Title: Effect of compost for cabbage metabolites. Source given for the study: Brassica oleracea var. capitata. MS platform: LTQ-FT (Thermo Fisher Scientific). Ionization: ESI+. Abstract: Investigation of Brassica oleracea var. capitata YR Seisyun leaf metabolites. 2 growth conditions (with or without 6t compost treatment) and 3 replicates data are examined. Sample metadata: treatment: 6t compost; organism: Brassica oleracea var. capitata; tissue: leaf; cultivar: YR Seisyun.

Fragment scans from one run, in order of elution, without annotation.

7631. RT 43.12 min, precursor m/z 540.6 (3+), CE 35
strong (>30%): 190.9 232.3 330.9 383.2 414.4 420.1 491.2 497.1 498.2 523.3

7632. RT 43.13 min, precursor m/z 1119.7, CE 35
strong (>30%): 962.9 1061.6 1075.9 1086.9 1091.6
medium (5-30%): 541.7 763.4 851.6 1008.9 1073.5

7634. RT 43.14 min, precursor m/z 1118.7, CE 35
strong (>30%): 910.5 944.6 962.6 1008.8 1101.3
medium (5-30%): 672.4 736.8 947.7 1074.6 1090.5

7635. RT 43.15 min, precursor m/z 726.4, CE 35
strong (>30%): 613.5
medium (5-30%): 596.5 609.3 614.5 627.5 628.6 664.6 682.2 707.6 708.3

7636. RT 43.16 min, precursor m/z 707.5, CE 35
strong (>30%): 595.5
medium (5-30%): 613.4

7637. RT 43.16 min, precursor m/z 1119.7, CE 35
strong (>30%): 782.6 787.0 837.6 880.6 911.5 963.0 1000.9 1008.5 1076.9 1091.8

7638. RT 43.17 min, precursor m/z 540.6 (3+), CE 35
strong (>30%): 223.3 244.1 312.1 349.3 373.3 482.6 496.4 497.7 513.2 811.3

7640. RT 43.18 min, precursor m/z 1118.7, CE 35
strong (>30%): 485.5 519.9 538.2 666.3 804.0 919.1 1091.7
medium (5-30%): 681.7 844.1 1008.4

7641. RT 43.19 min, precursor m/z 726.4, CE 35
strong (>30%): 613.4 627.4
medium (5-30%): 273.1 596.6 609.4 614.5 628.3 630.4 707.7 708.5

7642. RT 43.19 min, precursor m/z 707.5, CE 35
strong (>30%): 595.5
medium (5-30%): 521.5 609.5 613.5

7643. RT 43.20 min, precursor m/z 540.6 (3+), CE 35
strong (>30%): 327.4 471.8 496.3 508.2 509.5 522.6 523.3 565.1 736.2 745.1

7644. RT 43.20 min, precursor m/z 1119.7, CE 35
strong (>30%): 836.8 838.8 931.9 948.6 1006.2 1076.9 1088.1 1091.6 1092.8 1101.8

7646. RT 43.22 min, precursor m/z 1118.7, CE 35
strong (>30%): 485.5 719.3 877.3 880.3 1059.8 1091.8
medium (5-30%): 502.4 1033.0

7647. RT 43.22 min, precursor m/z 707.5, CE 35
strong (>30%): 595.5
medium (5-30%): 594.8 613.5
weak (<5%): 609.4

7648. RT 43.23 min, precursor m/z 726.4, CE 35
strong (>30%): 613.5 627.4 707.3 708.2
medium (5-30%): 341.3 388.0 596.5 609.2 612.9 628.4

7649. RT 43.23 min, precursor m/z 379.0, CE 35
strong (>30%): 310.9
medium (5-30%): 310.0

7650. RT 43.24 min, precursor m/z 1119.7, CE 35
strong (>30%): 867.0 878.3 901.7 918.6 946.5 948.4 949.5 990.7 1091.7 1092.9

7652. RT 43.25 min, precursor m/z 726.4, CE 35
strong (>30%): 613.2 614.3 627.4 628.4 707.4 708.3
medium (5-30%): 444.1 482.8 596.5 709.2

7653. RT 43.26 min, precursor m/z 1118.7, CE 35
strong (>30%): 778.2 781.3 914.5 964.5 985.0 1006.4 1032.2 1075.5 1091.7
medium (5-30%): 866.3

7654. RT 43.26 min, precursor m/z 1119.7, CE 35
strong (>30%): 602.5 777.6 892.9 962.6 1006.4 1008.5 1062.1 1091.4 1092.5 1101.7

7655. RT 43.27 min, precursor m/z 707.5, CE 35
strong (>30%): 595.5

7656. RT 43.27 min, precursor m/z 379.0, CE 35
strong (>30%): 310.0 311.0

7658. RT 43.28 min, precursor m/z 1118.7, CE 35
strong (>30%): 331.2 1008.7 1063.9 1091.6
medium (5-30%): 765.0 765.6 877.7 910.5 969.3 1086.5

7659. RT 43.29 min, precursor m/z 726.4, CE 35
strong (>30%): 596.4 609.4 613.4 614.3 627.3 707.1 708.3
medium (5-30%): 539.4 628.5 631.5

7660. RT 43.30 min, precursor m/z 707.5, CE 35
strong (>30%): 595.4
medium (5-30%): 613.6 689.5

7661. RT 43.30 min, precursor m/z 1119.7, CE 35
strong (>30%): 658.2 862.6 949.0 994.8 1091.8 1092.7
medium (5-30%): 588.4 602.5 962.5 1047.8

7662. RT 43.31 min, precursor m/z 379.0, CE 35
strong (>30%): 310.0 311.0

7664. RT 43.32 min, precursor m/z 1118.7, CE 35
strong (>30%): 379.1 603.3 826.4 876.0 890.2 896.2 907.2 923.9 1001.4 1089.7

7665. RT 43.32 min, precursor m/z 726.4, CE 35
strong (>30%): 613.4 614.4 627.3 708.5
medium (5-30%): 596.6 609.2 628.4 631.7 644.5 707.4

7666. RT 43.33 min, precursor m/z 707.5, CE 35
strong (>30%): 595.5
medium (5-30%): 539.5 613.5
weak (<5%): 609.4

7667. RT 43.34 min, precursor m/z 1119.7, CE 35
strong (>30%): 601.6 695.6 736.3 837.9 910.5 1008.6 1023.4 1033.4 1089.7 1091.7

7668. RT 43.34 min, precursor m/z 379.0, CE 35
strong (>30%): 310.0 310.9

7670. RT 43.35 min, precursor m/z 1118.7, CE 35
strong (>30%): 591.0 956.5 962.8 1091.5
medium (5-30%): 477.4 707.6 765.5 807.5 913.4 1013.6

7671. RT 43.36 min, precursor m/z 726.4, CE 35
strong (>30%): 613.3
medium (5-30%): 569.6 596.4 597.4 614.7 627.4 628.4 632.2 707.6 708.5

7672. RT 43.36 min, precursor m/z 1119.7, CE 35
strong (>30%): 782.7 799.9 1091.5
medium (5-30%): 626.6 776.8 871.6 962.8 971.6 1075.2 1092.7

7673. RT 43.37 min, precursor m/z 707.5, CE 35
strong (>30%): 595.5
medium (5-30%): 521.5 609.5 613.5
weak (<5%): 689.3

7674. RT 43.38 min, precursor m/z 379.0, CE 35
strong (>30%): 310.0 311.0

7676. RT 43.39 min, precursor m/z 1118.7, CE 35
strong (>30%): 667.4 722.5 731.3 829.5 1008.7 1091.7
medium (5-30%): 507.5 781.5 892.4 962.2

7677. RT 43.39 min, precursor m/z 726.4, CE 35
strong (>30%): 613.2 614.6 627.4 707.5
medium (5-30%): 371.4 450.9 596.4 609.3 631.6 708.5

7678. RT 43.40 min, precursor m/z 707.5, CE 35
strong (>30%): 595.5
medium (5-30%): 613.6 689.5
weak (<5%): 521.6 609.3

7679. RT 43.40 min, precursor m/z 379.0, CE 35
strong (>30%): 310.1 311.0

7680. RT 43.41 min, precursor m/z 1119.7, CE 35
strong (>30%): 570.3 736.4 765.6 781.4 782.4 842.8 1008.7 1073.6 1091.6 1093.0

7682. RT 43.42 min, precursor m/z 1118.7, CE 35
strong (>30%): 633.4 699.4 725.0 761.7 962.8 994.5 1006.4 1046.6 1047.8 1090.8

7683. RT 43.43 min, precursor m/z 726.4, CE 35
strong (>30%): 596.5 609.4 613.5 627.4 707.6
medium (5-30%): 319.7 614.7 628.3 631.5 667.4

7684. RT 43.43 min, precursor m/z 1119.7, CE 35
strong (>30%): 1008.6 1091.6
medium (5-30%): 586.6 723.4 765.5 795.5 894.9 915.7 947.4 1076.9

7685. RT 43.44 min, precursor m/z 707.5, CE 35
strong (>30%): 595.4
medium (5-30%): 609.4 613.5

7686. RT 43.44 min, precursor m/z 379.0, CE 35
strong (>30%): 311.0
medium (5-30%): 310.0

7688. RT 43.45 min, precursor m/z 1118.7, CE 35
strong (>30%): 730.5 744.2 779.2 799.5 1075.4 1091.7
medium (5-30%): 419.2 795.7 837.4 1092.3

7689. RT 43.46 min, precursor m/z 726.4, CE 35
strong (>30%): 613.3 627.5
medium (5-30%): 346.3 371.4 562.2 609.5 614.4 628.5 631.1 708.2

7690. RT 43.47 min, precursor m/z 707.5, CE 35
strong (>30%): 595.5
medium (5-30%): 613.6 689.4
weak (<5%): 521.5

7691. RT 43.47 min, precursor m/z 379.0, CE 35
strong (>30%): 310.0 310.9

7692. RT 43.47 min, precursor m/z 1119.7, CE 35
strong (>30%): 732.5 777.2 827.6 920.4 948.8 972.6 1008.5 1075.3 1091.6 1119.7

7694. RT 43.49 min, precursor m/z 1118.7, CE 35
strong (>30%): 662.5 795.2 887.6 910.7 955.5 990.7 1047.2 1091.2 1091.9
medium (5-30%): 722.5

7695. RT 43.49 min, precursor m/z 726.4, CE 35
strong (>30%): 613.4 627.4
medium (5-30%): 353.5 459.5 469.3 596.3 614.5 628.3 707.4 708.4

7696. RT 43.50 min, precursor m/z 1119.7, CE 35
strong (>30%): 654.5 852.6 914.3 960.2 1000.6 1009.6 1076.2 1089.6 1091.5 1092.8

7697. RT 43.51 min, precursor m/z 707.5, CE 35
strong (>30%): 595.5
weak (<5%): 609.5

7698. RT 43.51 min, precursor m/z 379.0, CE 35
strong (>30%): 310.0 310.9

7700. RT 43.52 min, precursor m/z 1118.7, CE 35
strong (>30%): 799.2 816.3 1008.3 1020.5 1036.2 1076.2 1091.7
medium (5-30%): 837.4 858.6 1090.0

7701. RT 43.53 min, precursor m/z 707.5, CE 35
strong (>30%): 595.6
medium (5-30%): 594.9 613.4 689.3

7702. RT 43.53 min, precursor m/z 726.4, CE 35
strong (>30%): 613.5 627.4
medium (5-30%): 474.3 596.5 609.2 614.3 628.5 693.6 707.3 708.4

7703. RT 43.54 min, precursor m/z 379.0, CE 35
strong (>30%): 310.0 311.0

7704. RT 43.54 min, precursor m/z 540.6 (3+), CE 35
strong (>30%): 314.2 327.3 522.4
medium (5-30%): 161.0 198.4 205.2 253.0 387.5 400.3 483.4

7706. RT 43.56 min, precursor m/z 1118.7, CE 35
strong (>30%): 694.7 895.5 947.9 961.4 963.1 1061.8 1091.6
medium (5-30%): 722.4 748.2 877.5

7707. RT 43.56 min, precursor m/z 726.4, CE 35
strong (>30%): 613.2 614.5 627.4 707.4
medium (5-30%): 596.4 609.3 628.4 655.8 703.2 708.2

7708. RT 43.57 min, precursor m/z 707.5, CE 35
strong (>30%): 595.5
medium (5-30%): 521.4
weak (<5%): 577.5 609.6

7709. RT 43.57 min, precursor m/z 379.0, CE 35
strong (>30%): 310.0 311.0

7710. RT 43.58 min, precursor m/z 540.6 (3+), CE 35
strong (>30%): 326.9 491.8 509.8 679.8 736.8
medium (5-30%): 327.6 429.5 439.9 522.2 523.4

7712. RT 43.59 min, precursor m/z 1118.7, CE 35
strong (>30%): 419.2 554.2 877.6 1021.7 1022.6 1059.7 1074.9
medium (5-30%): 558.6 846.9 944.5

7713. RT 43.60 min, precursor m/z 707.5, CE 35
strong (>30%): 595.4
medium (5-30%): 609.4 613.5

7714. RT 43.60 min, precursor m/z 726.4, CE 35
strong (>30%): 596.4 613.4 708.2
medium (5-30%): 595.6 609.3 614.4 627.5 628.4 632.8 707.3

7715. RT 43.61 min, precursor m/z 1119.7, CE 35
strong (>30%): 624.1 652.3 871.5 877.4 910.4 948.5 1075.6 1091.8 1092.6 1101.4

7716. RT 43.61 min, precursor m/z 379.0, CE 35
strong (>30%): 310.0 311.0

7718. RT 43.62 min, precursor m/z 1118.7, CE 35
strong (>30%): 789.2 833.8 962.8 1008.8 1091.9
medium (5-30%): 763.8 941.6 963.6 991.6 1100.3

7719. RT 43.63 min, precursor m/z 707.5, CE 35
strong (>30%): 595.5
medium (5-30%): 539.4 609.4 689.6
weak (<5%): 503.5

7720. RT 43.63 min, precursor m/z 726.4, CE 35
strong (>30%): 613.0 613.6 614.5 708.3
medium (5-30%): 341.2 445.0 596.1 597.1 627.4 628.7

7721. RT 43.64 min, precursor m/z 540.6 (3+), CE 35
strong (>30%): 205.3 348.2 448.6 482.2 496.8 522.2 523.1 529.0 531.3 736.4

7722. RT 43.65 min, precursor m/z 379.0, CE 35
strong (>30%): 310.0 311.0

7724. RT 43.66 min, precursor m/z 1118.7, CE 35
strong (>30%): 410.1 556.5 771.1 829.5 889.5 986.0 993.6 1050.1 1063.0 1091.6

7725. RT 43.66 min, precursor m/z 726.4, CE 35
strong (>30%): 613.4 614.3 627.5
medium (5-30%): 243.4 333.3 596.6 631.7 692.7 707.3 708.5

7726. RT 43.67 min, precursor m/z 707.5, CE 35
strong (>30%): 595.5
medium (5-30%): 609.4
weak (<5%): 613.1 689.6

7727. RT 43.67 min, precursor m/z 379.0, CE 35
strong (>30%): 310.0 311.0

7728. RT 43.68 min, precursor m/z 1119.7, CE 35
strong (>30%): 781.7 862.5 892.4 911.5 952.5 962.8 1008.8 1031.6 1034.5 1091.7

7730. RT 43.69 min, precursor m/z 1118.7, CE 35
strong (>30%): 473.1 521.2 610.5 799.4 897.0 948.7 962.5 1083.1 1091.9 1100.6

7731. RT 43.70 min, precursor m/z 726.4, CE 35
strong (>30%): 613.4
medium (5-30%): 281.2 371.5 585.3 596.6 614.2 628.3 631.7 654.5 708.5

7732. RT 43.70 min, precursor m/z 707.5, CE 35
strong (>30%): 595.4
medium (5-30%): 521.5 539.7 577.6 609.5 613.4

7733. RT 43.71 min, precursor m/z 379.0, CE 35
strong (>30%): 310.1 311.0

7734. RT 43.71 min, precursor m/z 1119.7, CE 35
strong (>30%): 1091.7 1101.6
medium (5-30%): 602.5 863.0 895.1 962.6 972.3 1008.8 1076.0 1092.6

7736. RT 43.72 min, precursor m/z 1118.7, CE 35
strong (>30%): 530.2 642.8 676.6 840.5 897.3
medium (5-30%): 697.3 865.6 960.5 962.7 1008.7

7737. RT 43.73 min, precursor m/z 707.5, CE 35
strong (>30%): 595.4
medium (5-30%): 594.8 613.4 689.5

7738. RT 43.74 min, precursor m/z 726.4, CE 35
strong (>30%): 613.4 614.5 627.5 708.2
medium (5-30%): 275.2 487.0 596.5 609.4 628.6 707.4

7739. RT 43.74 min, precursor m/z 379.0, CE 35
strong (>30%): 310.9
medium (5-30%): 309.9

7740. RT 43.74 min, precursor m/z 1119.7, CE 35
strong (>30%): 816.5 948.3 964.8 994.5 995.7 1074.7 1076.6 1089.9 1091.6 1092.8

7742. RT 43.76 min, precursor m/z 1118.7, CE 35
strong (>30%): 644.5 728.8 768.5 924.3 1001.3 1008.6 1057.9 1070.6 1075.8 1091.8

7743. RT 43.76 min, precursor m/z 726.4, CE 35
strong (>30%): 613.5 627.3 708.3
medium (5-30%): 334.2 443.3 469.2 539.8 614.6 628.1 707.4

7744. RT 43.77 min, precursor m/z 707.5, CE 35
strong (>30%): 595.5
medium (5-30%): 613.5 689.6
weak (<5%): 577.3 609.3

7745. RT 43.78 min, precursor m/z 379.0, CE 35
strong (>30%): 310.0 311.0

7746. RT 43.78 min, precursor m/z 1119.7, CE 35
strong (>30%): 425.2 722.8 864.5 948.8 971.7 988.4 990.7 1060.5 1075.6 1101.9

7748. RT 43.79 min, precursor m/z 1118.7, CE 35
strong (>30%): 734.3 791.5 837.5 873.8 910.6 1091.2 1091.9
medium (5-30%): 477.7 705.9 890.1

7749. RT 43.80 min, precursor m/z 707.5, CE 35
strong (>30%): 595.6
medium (5-30%): 577.4 594.9 613.6
weak (<5%): 503.5 609.4

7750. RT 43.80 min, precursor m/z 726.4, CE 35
strong (>30%): 613.4 627.5 707.8
medium (5-30%): 333.0 516.1 595.8 596.5 614.4 628.5 631.6
